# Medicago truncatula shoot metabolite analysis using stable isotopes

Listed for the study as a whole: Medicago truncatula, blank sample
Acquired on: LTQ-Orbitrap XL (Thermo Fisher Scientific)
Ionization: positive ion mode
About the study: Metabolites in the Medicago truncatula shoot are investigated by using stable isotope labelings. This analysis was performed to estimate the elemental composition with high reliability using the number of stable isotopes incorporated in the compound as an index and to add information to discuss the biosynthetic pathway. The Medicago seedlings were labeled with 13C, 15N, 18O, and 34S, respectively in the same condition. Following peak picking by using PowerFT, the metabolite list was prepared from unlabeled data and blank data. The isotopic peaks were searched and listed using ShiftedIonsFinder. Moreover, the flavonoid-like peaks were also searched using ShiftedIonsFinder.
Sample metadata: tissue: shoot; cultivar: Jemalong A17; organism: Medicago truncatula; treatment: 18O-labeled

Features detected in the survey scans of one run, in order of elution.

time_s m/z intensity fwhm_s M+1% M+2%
1358 531.255 4.6e5 9 26 10
1358 354.176 4.4e5 11 17 12
1358 505.265 3.7e5 9 27 -
1358 529.251 3.2e5 9 - -
1358 371.132 2.6e5 9 - -
1358 359.132 2.6e5 11 15 13
1358 274.114 2.4e5 9 - -
1358 214.565 1.9e5 9 - -
1358 273.112 1.6e5 9 - -
1358 208.565 1.4e5 11 24 -
1358 715.211 1.1e5 9 - -
1360 145.122 5.7e5 11 - -
1360 415.158 5.4e5 11 16 10
1360 236.578 2.2e5 11 - -
1360 438.234 1.6e5 9 - -
1360 127.112 1.5e5 11 - -
1365 306.191 1.2e5 23 19 -
1369 175.039 1.1e5 7 - -
1371 477.211 2.1e5 8 25 25
1371 449.180 1.2e5 9 - -
1371 618.240 1.1e5 7 21 -
1372 127.039 7.1e5 7 6 4
1372 183.186 4.4e5 8 12 -
1372 213.040 3.0e5 8 9 -
1372 384.200 2.4e5 8 12 -
1372 384.174 2.1e5 10 15 17
1372 384.196 2.1e5 10 14 -
1372 459.200 1.2e5 8 - -
1372 389.129 1.2e5 8 - -
1372 367.172 1.2e5 7 - -
1374 249.061 5.6e5 10 9 10
1374 569.211 5.0e5 7 49 -
1374 405.107 4.7e5 10 14 -
1374 405.116 3.9e5 10 12 10
1374 771.260 3.8e5 8 32 28
1374 313.129 3.8e5 8 17 -
1374 223.571 2.7e5 10 18 -
1374 227.128 2.5e5 10 12 -
1374 212.063 2.4e5 10 20 -
1374 615.214 2.4e5 8 - -
1374 421.080 2.4e5 10 17 -
1374 105.018 2.3e5 8 - -
1374 777.278 2.2e5 8 46 -
1374 385.163 2.1e5 10 18 -
1374 204.059 1.9e5 10 23 -
1374 442.193 1.8e5 8 25 -
1374 386.239 1.5e5 7 - -
1374 411.125 1.4e5 10 20 -
1374 383.159 1.3e5 10 - -
1374 426.198 1.3e5 8 - -
1374 153.055 1.2e5 8 - -
1374 391.194 1.1e5 10 - -
1374 414.270 1.1e5 10 - -
1374 773.299 1.0e5 7 - -
1376 776.356 5.6e5 8 31 25
1376 397.196 4.2e5 8 21 -
1376 781.311 3.0e5 8 50 31
1377 399.142 2.5e5 8 41 -
1377 759.329 2.1e5 10 40 23
1377 377.170 1.3e5 13 17 -
1379 617.236 1.8e5 8 - -
1379 634.263 1.3e5 8 - -
1379 615.232 1.2e5 8 - -
1380 546.223 5.9e5 10 32 -
1380 236.578 2.6e5 13 26 -
1380 109.101 2.3e5 13 - -
1380 609.326 1.6e5 10 30 18
1380 962.378 1.4e5 6 48 38
1380 544.219 1.3e5 8 30 -
1380 939.387 1.1e5 8 37 105
1382 785.345 6.3e5 6 33 24
1382 412.150 5.0e5 8 31 -
1382 431.123 4.6e5 8 - -
1382 357.155 4.5e5 10 22 -
1382 807.327 4.1e5 8 35 25
1382 431.132 2.9e5 8 16 13
1382 127.112 2.8e5 13 - -
1382 829.309 2.1e5 6 32 -
1382 823.292 1.9e5 6 36 -
1382 447.096 1.9e5 8 - -
1382 437.140 1.5e5 10 - -
1382 225.070 1.3e5 10 - -
1382 468.208 1.1e5 8 - -
1383 360.184 6.1e5 7 19 -
1383 480.201 4.1e5 9 29 -
1383 709.310 2.1e5 10 36 79
1383 478.197 1.9e5 9 21 -
1383 584.238 1.4e5 8 - -
1385 473.191 3.6e5 11 27 -
1385 471.269 3.3e5 9 22 -
1385 469.265 2.9e5 7 - -
1385 248.113 2.8e5 9 10 -
1385 331.164 2.5e5 9 - -
1385 349.175 2.5e5 7 - -
1385 415.206 1.8e5 7 - -
1385 366.201 1.3e5 7 - -
1385 214.578 1.2e5 8 - -
1385 488.296 1.2e5 9 - -
1385 169.111 1.1e5 9 - -
1385 518.216 1.1e5 12 23 -
